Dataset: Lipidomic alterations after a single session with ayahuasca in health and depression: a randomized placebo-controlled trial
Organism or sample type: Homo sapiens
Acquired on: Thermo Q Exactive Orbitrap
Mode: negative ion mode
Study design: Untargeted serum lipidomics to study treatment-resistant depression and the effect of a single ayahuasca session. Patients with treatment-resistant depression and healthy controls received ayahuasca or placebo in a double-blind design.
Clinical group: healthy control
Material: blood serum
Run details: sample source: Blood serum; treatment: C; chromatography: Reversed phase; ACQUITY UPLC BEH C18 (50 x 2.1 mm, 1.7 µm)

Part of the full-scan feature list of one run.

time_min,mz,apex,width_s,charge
3.29,219.9991,1.2e5,27,-
3.29,510.9177,7.6e4,21,-
3.31,174.9924,2.9e5,40,-
3.31,194.9557,2.5e5,53,-
3.31,408.8695,1.8e5,39,-
3.31,248.0798,1.0e5,30,-
3.31,243.1237,9.5e4,27,-
3.31,218.0429,7.1e4,7,-
3.32,141.0628,1.2e5,15,-
3.36,267.2329,2.6e5,9,-
3.36,188.9718,8.1e4,18,-
3.37,216.9849,1.1e5,22,-
3.37,146.9725,1.1e5,10,-
3.37,156.9515,8.6e4,10,-
3.37,299.1498,7.1e4,33,-
3.38,216.9169,2.1e5,13,-
3.38,302.9989,1.8e5,19,-
3.38,434.9319,1.3e5,54,-
3.39,217.0117,3.8e5,43,-
3.39,390.9137,2.7e5,46,-
3.39,412.8950,1.9e5,35,-
3.39,201.0349,1.7e5,7,-
3.39,203.9827,1.6e5,28,-
3.39,125.9001,1.4e5,10,-
3.39,276.9313,1.3e5,30,-
3.39,194.9280,1.2e5,26,-
3.39,364.9281,1.1e5,27,-
3.39,271.9255,9.0e4,26,-
3.39,389.1817,7.2e4,8,-
3.40,217.0139,4.5e5,50,-
3.40,255.9486,4.2e5,23,-
3.40,400.9982,2.6e5,33,-
3.40,538.9983,1.9e5,35,-
3.40,330.9470,1.7e5,48,-
3.42,441.0178,3.7e5,19,-
3.42,365.0315,2.3e5,26,-
3.42,344.9989,2.3e5,18,-
3.42,517.0037,2.2e5,15,-
3.42,316.9124,1.1e5,15,-
3.42,599.0068,1.1e5,11,-
